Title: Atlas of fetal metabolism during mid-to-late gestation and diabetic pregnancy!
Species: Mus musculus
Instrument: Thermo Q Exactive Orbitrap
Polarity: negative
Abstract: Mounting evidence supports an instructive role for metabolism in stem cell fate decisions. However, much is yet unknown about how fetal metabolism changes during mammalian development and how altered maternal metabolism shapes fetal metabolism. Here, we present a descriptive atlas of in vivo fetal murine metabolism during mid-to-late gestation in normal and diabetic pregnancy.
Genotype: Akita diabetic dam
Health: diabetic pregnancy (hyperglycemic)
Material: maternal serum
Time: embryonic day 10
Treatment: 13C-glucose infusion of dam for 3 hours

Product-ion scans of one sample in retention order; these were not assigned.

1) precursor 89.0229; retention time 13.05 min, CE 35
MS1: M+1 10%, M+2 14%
59.0123,"4"  60.9914,"2"  65.9516,"2"  71.0124,"4"  73.0098,"4"
89.0228,"100"

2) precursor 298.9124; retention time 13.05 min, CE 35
62.0426,"1"  76.8718,"2"  109.9519,"2"  214.9128,"22"  232.9228,"14"
280.8782,"2"  280.9019,"100"  280.9336,"4"  298.9119,"15"

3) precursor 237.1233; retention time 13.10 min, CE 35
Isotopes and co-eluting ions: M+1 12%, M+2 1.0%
59.0123,"2"  78.9574,"5"  116.9266,"2"  158.9250,"2"  166.0529,"16"
189.8106,"2"  193.1331,"15"  200.8982,"5"  218.9101,"4"  237.1232,"100"

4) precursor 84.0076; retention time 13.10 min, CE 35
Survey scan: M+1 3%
81.5402,"100"

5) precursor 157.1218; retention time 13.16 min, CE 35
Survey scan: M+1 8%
78.9573,"4"  113.0595,"10"  116.9273,"4"  134.9717,"8"  157.1220,"100"

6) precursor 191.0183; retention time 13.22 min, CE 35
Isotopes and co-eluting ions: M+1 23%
57.0331,"3"  85.0279,"30"  86.0313,"2"  87.0071,"47"  88.0104,"3"
111.0072,"100"  111.0376,"2"  112.0105,"12"  129.0176,"6"  191.0180,"7"

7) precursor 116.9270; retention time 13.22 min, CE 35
54.9627,"1"  59.0124,"1"  60.9916,"23"  72.9681,"11"  73.0280,"8"
95.9374,"1"  99.0073,"1"  99.9242,"17"  116.9269,"100"

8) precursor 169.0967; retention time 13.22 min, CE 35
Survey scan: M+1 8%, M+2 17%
68.0121,"6"  71.0122,"8"  72.9144,"7"  125.0954,"10"  169.0969,"100"

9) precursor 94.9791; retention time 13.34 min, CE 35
76.9684,"100"  76.9889,"1"  77.9680,"1"  94.9790,"62"

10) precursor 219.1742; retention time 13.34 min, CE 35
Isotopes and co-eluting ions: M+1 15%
78.9574,"1"  219.1742,"100"

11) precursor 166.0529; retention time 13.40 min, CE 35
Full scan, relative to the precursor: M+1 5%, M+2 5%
56.9941,"1"  60.9915,"2"  68.9942,"12"  79.9557,"36"  79.9757,"1"
80.9636,"3"  122.0313,"1"  122.9659,"9"  140.9765,"4"  166.0527,"100"

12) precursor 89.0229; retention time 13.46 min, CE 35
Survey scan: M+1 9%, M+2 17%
60.9916,"3"  61.9339,"2"  71.0123,"3"  73.0099,"3"  89.0228,"100"

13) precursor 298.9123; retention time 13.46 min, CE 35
74.9270,"2"  78.9573,"3"  89.8803,"2"  161.9540,"2"  199.1639,"2"
214.9127,"21"  232.9225,"12"  280.8758,"2"  280.9017,"100"  298.9122,"13"

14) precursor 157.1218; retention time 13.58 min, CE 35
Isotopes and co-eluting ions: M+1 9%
56.9524,"2"  72.9604,"2"  78.9578,"3"  113.0588,"6"  134.9716,"7"
140.1064,"3"  157.1219,"100"

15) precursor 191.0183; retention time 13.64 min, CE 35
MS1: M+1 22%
57.0330,"3"  85.0279,"32"  86.0311,"2"  87.0071,"48"  88.0105,"3"
110.9780,"2"  111.0071,"100"  112.0105,"9"  129.0176,"6"  191.0181,"8"

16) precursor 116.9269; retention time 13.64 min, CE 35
58.0118,"1"  59.0124,"1"  60.9916,"25"  72.9682,"12"  73.0279,"11"
99.9241,"15"  116.9269,"100"

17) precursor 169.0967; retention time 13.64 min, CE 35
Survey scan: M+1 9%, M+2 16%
71.0124,"8"  116.9097,"9"  125.0957,"16"  141.8914,"7"  142.1223,"10"
169.0965,"100"

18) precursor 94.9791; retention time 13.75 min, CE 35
76.9684,"100"  94.9790,"61"

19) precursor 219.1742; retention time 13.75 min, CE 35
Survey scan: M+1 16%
78.9573,"1"  219.1742,"100"

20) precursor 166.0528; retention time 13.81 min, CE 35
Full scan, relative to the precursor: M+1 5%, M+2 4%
56.9942,"1"  60.9916,"3"  68.9942,"12"  79.9351,"1"  79.9557,"34"
80.9635,"3"  122.0315,"1"  122.9659,"7"  140.9765,"5"  166.0528,"100"

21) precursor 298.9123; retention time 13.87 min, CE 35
53.0583,"2"  78.9575,"15"  153.0083,"2"  177.9269,"2"  214.9118,"17"
232.9231,"10"  279.8899,"3"  279.9593,"3"  280.9019,"100"  298.9114,"17"

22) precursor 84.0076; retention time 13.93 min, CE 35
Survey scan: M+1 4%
51.8476,"100"  52.6752,"100"

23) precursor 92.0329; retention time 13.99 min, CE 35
66.0876,"7"  73.0099,"11"  75.9887,"14"  92.0328,"100"

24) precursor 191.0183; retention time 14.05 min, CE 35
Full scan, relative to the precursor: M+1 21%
57.0332,"3"  85.0279,"30"  86.0313,"2"  87.0072,"49"  88.0107,"3"
110.9748,"2"  111.0072,"100"  112.0105,"11"  129.0177,"7"  191.0183,"6"

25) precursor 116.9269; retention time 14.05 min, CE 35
52.9799,"1"  53.0440,"1"  59.0121,"2"  60.9916,"40"  72.9681,"15"
73.0280,"11"  99.9242,"16"  103.0532,"1"  116.9269,"100"

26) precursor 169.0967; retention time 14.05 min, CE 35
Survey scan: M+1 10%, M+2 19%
58.0049,"6"  125.0960,"19"  140.1309,"8"  142.1222,"15"  155.0018,"7"
169.0973,"100"

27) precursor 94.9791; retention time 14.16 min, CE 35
76.9684,"100"  94.9790,"61"

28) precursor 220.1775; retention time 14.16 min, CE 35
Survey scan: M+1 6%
51.9679,"1"  56.9942,"2"  78.9575,"8"  81.1093,"1"  94.9917,"2"
154.9456,"2"  154.9586,"3"  187.8047,"1"  220.1776,"100"

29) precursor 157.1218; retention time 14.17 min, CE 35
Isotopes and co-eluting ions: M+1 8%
67.0697,"3"  78.9574,"9"  90.1272,"3"  113.0591,"8"  134.9717,"9"
157.1219,"100"

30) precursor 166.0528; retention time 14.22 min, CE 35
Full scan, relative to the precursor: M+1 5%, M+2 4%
56.9942,"1"  59.9837,"1"  60.9916,"3"  68.9942,"13"  79.9557,"37"
80.9635,"3"  122.0311,"1"  122.9659,"9"  140.9765,"5"  166.0527,"100"

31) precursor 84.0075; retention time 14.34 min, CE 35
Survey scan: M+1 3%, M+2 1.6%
60.0844,"73"  63.8924,"87"  81.5282,"100"

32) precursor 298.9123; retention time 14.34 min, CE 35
53.0785,"3"  78.9576,"6"  113.1057,"3"  166.0531,"5"  188.8217,"3"
214.9116,"19"  232.9243,"12"  280.8777,"2"  280.9017,"100"  298.9126,"18"

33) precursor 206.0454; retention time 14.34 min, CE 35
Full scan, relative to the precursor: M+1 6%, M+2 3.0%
56.9944,"5"  60.9868,"1"  79.9558,"7"  80.8944,"2"  91.0427,"2"
101.9696,"1"  162.9580,"2"  165.9924,"2"  166.0527,"100"  188.9383,"7"

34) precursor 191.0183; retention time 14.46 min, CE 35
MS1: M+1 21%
57.0331,"4"  85.0279,"30"  86.0312,"2"  87.0071,"48"  88.0104,"2"
110.9764,"2"  111.0071,"100"  112.0104,"9"  129.0176,"6"  191.0183,"6"

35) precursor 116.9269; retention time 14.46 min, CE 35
51.9069,"1"  60.9916,"32"  71.0485,"1"  72.9682,"16"  73.0279,"13"
78.0260,"1"  99.9241,"16"  116.9269,"100"

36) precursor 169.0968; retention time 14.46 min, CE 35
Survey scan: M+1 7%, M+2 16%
55.9904,"6"  56.9025,"6"  62.9907,"6"  71.0123,"9"  125.0955,"14"
169.0969,"100"

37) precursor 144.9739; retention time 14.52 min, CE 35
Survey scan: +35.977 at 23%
56.9943,"100"  60.9917,"14"  71.0490,"5"  83.0002,"4"  83.0486,"6"
94.9129,"4"  100.9842,"20"  101.0592,"14"  141.1363,"4"

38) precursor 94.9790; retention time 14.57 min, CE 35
76.9685,"100"  77.9679,"1"  94.9790,"58"

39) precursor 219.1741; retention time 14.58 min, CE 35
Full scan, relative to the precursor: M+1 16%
78.9574,"1"  219.1742,"100"

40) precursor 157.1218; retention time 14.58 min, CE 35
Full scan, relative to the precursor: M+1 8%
72.9311,"3"  78.9574,"10"  97.0644,"4"  109.8809,"3"  112.9467,"2"
113.0587,"6"  116.9271,"4"  134.9713,"13"  157.1219,"100"

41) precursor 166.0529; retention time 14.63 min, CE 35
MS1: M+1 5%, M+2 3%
56.9943,"1"  60.9916,"3"  68.9942,"14"  79.9557,"38"  80.9636,"4"
122.0313,"1"  122.9658,"10"  140.9766,"5"  166.0527,"100"

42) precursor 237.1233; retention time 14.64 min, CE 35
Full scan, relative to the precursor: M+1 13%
61.9866,"2"  78.9575,"4"  94.9790,"3"  111.1285,"2"  166.0528,"13"
187.2251,"2"  193.1329,"14"  200.8994,"4"  218.9099,"8"  237.1233,"100"

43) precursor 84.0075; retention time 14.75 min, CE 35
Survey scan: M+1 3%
61.6370,"89"  75.6311,"100"

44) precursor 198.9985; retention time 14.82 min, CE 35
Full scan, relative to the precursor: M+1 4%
58.9923,"21"  68.9942,"26"  78.9575,"3"  128.9562,"2"  128.9952,"100"
130.9909,"2"  146.9859,"16"  154.9582,"13"  180.9410,"3"  180.9548,"5"

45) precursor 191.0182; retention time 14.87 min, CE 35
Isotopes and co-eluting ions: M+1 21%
57.0331,"3"  85.0279,"30"  86.0312,"3"  87.0072,"51"  88.0106,"3"
111.0072,"100"  111.0373,"2"  112.0105,"11"  129.0178,"7"  191.0181,"7"

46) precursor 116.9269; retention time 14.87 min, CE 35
59.0122,"2"  60.9916,"44"  71.0487,"2"  72.9681,"18"  73.0279,"15"
99.0070,"3"  99.9240,"20"  116.9269,"100"

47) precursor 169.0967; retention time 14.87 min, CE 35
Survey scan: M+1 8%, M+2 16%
50.9473,"4"  65.0162,"5"  65.9523,"6"  71.0123,"8"  79.8820,"6"
84.0526,"6"  114.1057,"6"  125.0956,"11"  142.1233,"13"  169.0965,"100"

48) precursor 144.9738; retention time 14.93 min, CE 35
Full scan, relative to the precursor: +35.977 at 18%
54.0072,"3"  56.9943,"100"  60.9915,"15"  83.0483,"5"  100.9838,"20"
101.0592,"15"  115.8412,"3"

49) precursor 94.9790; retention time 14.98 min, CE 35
76.9484,"1"  76.9684,"100"  94.9790,"59"

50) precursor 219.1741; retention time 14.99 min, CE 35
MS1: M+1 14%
78.9576,"1"  219.1742,"100"

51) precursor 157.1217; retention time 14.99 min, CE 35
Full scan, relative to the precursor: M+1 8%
78.9575,"8"  113.0591,"3"  134.9717,"9"  157.1218,"100"

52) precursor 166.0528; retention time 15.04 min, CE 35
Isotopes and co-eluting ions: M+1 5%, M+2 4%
56.9943,"1"  60.9916,"3"  68.9942,"12"  79.9557,"38"  79.9764,"1"
80.9636,"3"  122.0308,"1"  122.9658,"12"  140.9764,"6"  166.0526,"100"

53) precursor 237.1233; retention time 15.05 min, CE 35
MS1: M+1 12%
61.9868,"4"  78.9576,"3"  98.1180,"3"  109.1472,"2"  166.0527,"17"
191.1183,"3"  193.1331,"13"  200.8997,"5"  218.9086,"11"  237.1233,"100"

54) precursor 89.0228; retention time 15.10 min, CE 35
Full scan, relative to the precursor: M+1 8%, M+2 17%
59.0121,"5"  68.0885,"2"  71.0122,"5"  72.9598,"2"  73.0097,"3"
78.0399,"2"  82.0226,"2"  89.0228,"100"

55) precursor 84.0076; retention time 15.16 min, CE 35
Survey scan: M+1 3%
56.2596,"81"  63.4120,"100"

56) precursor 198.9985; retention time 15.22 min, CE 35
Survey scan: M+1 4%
58.9924,"23"  68.9942,"24"  78.9574,"3"  128.9952,"100"  129.0354,"2"
130.9908,"2"  146.9857,"17"  154.9582,"12"  180.9414,"2"  180.9551,"5"

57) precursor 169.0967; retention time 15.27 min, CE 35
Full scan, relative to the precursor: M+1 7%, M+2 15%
71.0122,"6"  125.0953,"13"  135.0438,"7"  137.9160,"6"  169.0966,"100"

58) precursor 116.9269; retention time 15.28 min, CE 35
55.9196,"2"  59.0123,"3"  60.9916,"53"  72.9681,"25"  73.0280,"15"
87.0967,"2"  99.9241,"14"  105.9491,"2"  116.9269,"100"

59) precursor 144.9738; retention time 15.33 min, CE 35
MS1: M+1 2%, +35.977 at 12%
52.0550,"3"  56.9943,"100"  60.9915,"11"  83.0487,"5"  99.0418,"4"
99.0807,"3"  100.9841,"12"  101.0591,"10"  138.9313,"3"

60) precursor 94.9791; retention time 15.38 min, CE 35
76.9684,"100"  94.9790,"56"
